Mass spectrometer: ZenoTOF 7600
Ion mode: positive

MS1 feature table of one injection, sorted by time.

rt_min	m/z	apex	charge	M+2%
4.79	1680.545	5.0e2	-	-
4.79	860.228	3.3e2	-	-
4.79	966.263	3.2e2	-	-
4.79	1269.665	2.6e2	-	-
4.80	966.462	4.8e2	-	-
4.80	805.720	4.4e2	-	-
4.80	966.864	4.0e2	-	-
4.80	966.662	4.0e2	-	-
4.80	897.002	3.4e2	-	-
4.80	788.709	3.4e2	-	-
4.80	1710.553	3.0e2	-	-
4.80	1182.563	3.0e2	-	-
4.80	587.037	2.7e2	-	-
4.80	1182.689	2.4e2	-	-
4.80	860.320	4.0e2	-	-
4.80	945.944	2.9e2	-	-
4.80	946.150	2.9e2	-	-
4.80	860.048	2.5e2	-	-
4.80	1663.425	2.0e2	-	-
4.81	860.411	4.3e2	-	-
4.81	946.353	3.2e2	-	-
4.81	1668.200	2.8e2	-	-
4.81	788.627	2.6e2	-	-
4.81	946.050	2.3e2	-	-
4.81	945.863	2.2e2	-	-
4.81	1710.328	2.1e2	1	-
4.82	754.650	3.9e2	-	-
4.82	1182.309	2.9e2	-	-
4.82	1385.270	2.3e2	-	-
4.82	1539.902	2.0e2	-	-
4.83	946.249	3.8e2	-	-
4.83	1864.486	2.3e2	-	-
4.83	994.192	2.0e2	-	-
4.83	1667.641	2.5e2	-	-
4.83	1500.979	2.1e2	-	-
4.84	710.759	5.3e2	-	-
4.84	1676.106	2.6e2	-	-
4.84	533.118	2.1e2	-	-
4.84	1864.615	1.7e2	-	-
4.85	1691.992	1.7e2	-	-
4.85	1005.063	1.9e2	-	-
4.86	968.285	4.0e2	-	-
4.86	829.550	2.8e2	-	-
4.86	1524.097	2.6e2	-	-
4.86	1161.941	2.1e2	-	-
4.86	1681.208	1.9e2	-	-
4.87	505.099	1.7e2	-	-
4.87	1077.639	4.0e2	-	-
4.87	1663.203	2.1e2	-	-
4.87	1523.697	1.9e2	-	-
4.87	943.186	1.8e2	-	-
4.87	1883.867	1.7e2	-	-
4.88	887.704	3.8e2	-	-
4.88	710.857	3.6e2	-	-
4.88	1496.482	2.7e2	-	-
4.88	887.766	2.7e2	-	-
4.88	1257.162	1.9e2	-	-
4.88	1680.644	1.8e2	-	-
4.88	1354.985	1.8e2	-	-
4.89	1501.084	2.5e2	-	-
4.89	1676.213	2.4e2	-	-
4.89	1524.300	1.8e2	-	-
4.90	1524.000	2.4e2	-	-
4.90	1005.128	1.9e2	-	-
4.91	794.420	2.4e2	-	-
4.91	1686.311	2.3e2	-	-
4.91	710.903	1.8e2	-	-
4.92	1242.157	2.9e2	-	-
4.92	1077.714	1.8e2	-	-
4.93	1681.092	2.0e2	-	-
4.93	952.943	1.9e2	-	-
4.94	779.865	3.0e2	2	-
4.94	785.839	5.4e2	-	-
4.94	1540.101	4.4e2	-	-
4.94	1371.269	1.7e2	-	-
4.95	746.547	4.2e2	-	-
4.95	561.253	3.0e2	-	-
4.95	595.158	2.5e2	1	-
4.96	1540.409	1.9e2	-	-
4.96	958.966	5.4e2	2	-
4.96	837.889	2.4e2	-	-
4.97	754.449	5.6e2	-	-
4.97	1066.209	2.4e2	-	-
4.98	1076.781	7.6e2	2	-
4.98	639.645	4.5e2	3	-
4.98	586.031	3.7e2	-	-
4.99	785.787	8.1e2	-	-
4.99	887.705	7.0e2	-	-
4.99	746.445	5.6e2	-	-
4.99	995.127	5.3e2	-	-
5.00	942.624	6.9e2	-	-
5.00	668.178	3.4e2	-	-
5.00	943.187	2.6e2	-	-
5.00	746.599	1.8e2	-	-
5.01	1662.528	1.8e2	1	-
5.02	746.497	5.4e2	-	-
5.02	838.445	3.9e2	-	-
5.03	1256.998	4.4e2	-	-
5.03	1005.194	2.5e2	-	-
5.03	1159.996	1.0e3	-	-
5.03	1076.923	6.8e2	-	-
5.03	1077.354	6.5e2	-	-
5.03	1005.671	1.2e3	-	-
5.03	1005.397	6.5e2	-	-
5.03	877.527	2.3e2	-	-
5.03	1693.443	1.8e2	-	-
5.04	785.416	9.4e2	-	-
5.04	877.703	9.3e2	-	-
5.04	1005.800	4.2e2	-	-
5.04	710.712	2.3e2	-	-
5.04	754.451	5.0e2	-	-
5.04	746.446	7.7e2	-	-
5.04	994.393	2.7e2	-	-
5.04	1676.105	2.0e2	-	-
5.04	793.894	1.9e2	-	-
5.05	1356.353	4.6e2	-	-
5.05	828.886	3.2e2	-	-
5.05	1692.323	1.7e2	-	-
5.05	1147.839	6.5e2	-	-
5.05	994.461	5.8e2	-	-
5.05	794.314	4.1e2	-	-
5.05	1159.920	7.1e2	-	-
5.05	994.994	6.2e2	-	-
5.05	933.056	3.3e2	-	-
5.05	1066.063	2.0e2	-	-
5.05	746.347	5.5e2	-	-
5.05	754.399	3.0e2	-	-
5.06	1160.382	3.0e2	-	-
5.06	754.502	4.5e2	-	-
5.06	1065.994	3.4e2	-	-
5.06	1242.238	3.2e2	-	-
5.06	1005.998	2.9e2	-	-
5.06	785.732	8.9e2	-	-
5.06	587.297	4.8e2	-	-
5.06	1355.167	3.6e2	-	-
5.06	587.583	2.8e2	-	-
5.06	587.728	2.1e2	-	-
5.07	838.333	7.2e2	-	-
5.07	785.367	4.5e2	-	-
5.07	746.246	4.2e2	-	-
5.07	887.648	3.7e2	-	-
5.07	754.449	3.7e2	-	-
5.07	933.057	3.2e2	-	-
5.07	741.198	2.3e2	-	-
5.07	994.462	3.9e2	-	-
5.07	505.103	1.9e2	-	-
5.07	794.105	7.4e2	-	-
5.07	995.196	3.8e2	-	-
5.07	1490.485	2.3e2	-	-
5.07	1256.663	6.1e2	-	-
5.07	1256.831	3.7e2	-	-
5.07	685.512	2.2e2	-	-
5.07	887.118	1.9e2	-	-
5.07	1693.553	1.7e2	-	-
5.08	685.179	4.6e2	-	-
5.08	1065.135	4.2e2	-	-
5.08	1159.378	4.1e2	-	-
5.08	994.328	3.8e2	-	-
5.08	1370.907	5.7e2	-	-
5.08	932.371	3.5e2	-	-
5.08	1005.396	3.1e2	-	-
5.08	754.298	2.7e2	-	-
5.08	785.839	5.0e2	-	-
5.08	793.894	2.7e2	-	-
5.08	710.902	2.2e2	-	-
5.08	1692.882	1.8e2	-	-
5.08	1692.438	1.8e2	-	-
5.08	1159.687	9.3e2	-	-
5.08	932.432	4.5e2	-	-
5.08	685.012	3.9e2	-	-
5.08	587.440	3.4e2	-	-
5.08	994.188	3.0e2	-	-
5.08	793.949	2.8e2	-	-
5.08	942.500	2.5e2	-	-
5.08	1076.637	2.2e2	-	-
5.08	838.498	2.0e2	-	-
5.09	1077.280	3.9e2	-	-
5.09	1508.496	3.5e2	-	-
5.09	1523.493	2.0e2	-	-
5.09	994.995	6.2e2	-	-
5.09	887.231	4.6e2	-	-
5.09	1005.732	4.5e2	-	-
5.09	785.365	4.4e2	-	-
5.09	994.393	1.9e2	-	-
5.09	1005.799	3.3e2	-	-
5.09	1508.296	2.6e2	-	-
5.09	943.125	2.6e2	-	-
5.09	1064.991	2.3e2	-	-
5.09	1066.138	2.0e2	-	-
5.09	1490.386	1.7e2	-	-
5.09	1077.211	4.3e2	-	-
5.09	754.400	3.2e2	-	-
5.09	943.062	3.2e2	-	-
5.09	1673.873	2.3e2	-	-
5.10	1355.259	5.4e2	1	-
5.10	1076.853	4.9e2	-	-
5.10	1370.721	4.5e2	-	-
5.10	1160.226	4.1e2	-	-
5.10	838.058	3.5e2	-	-
5.10	1005.330	3.4e2	-	-
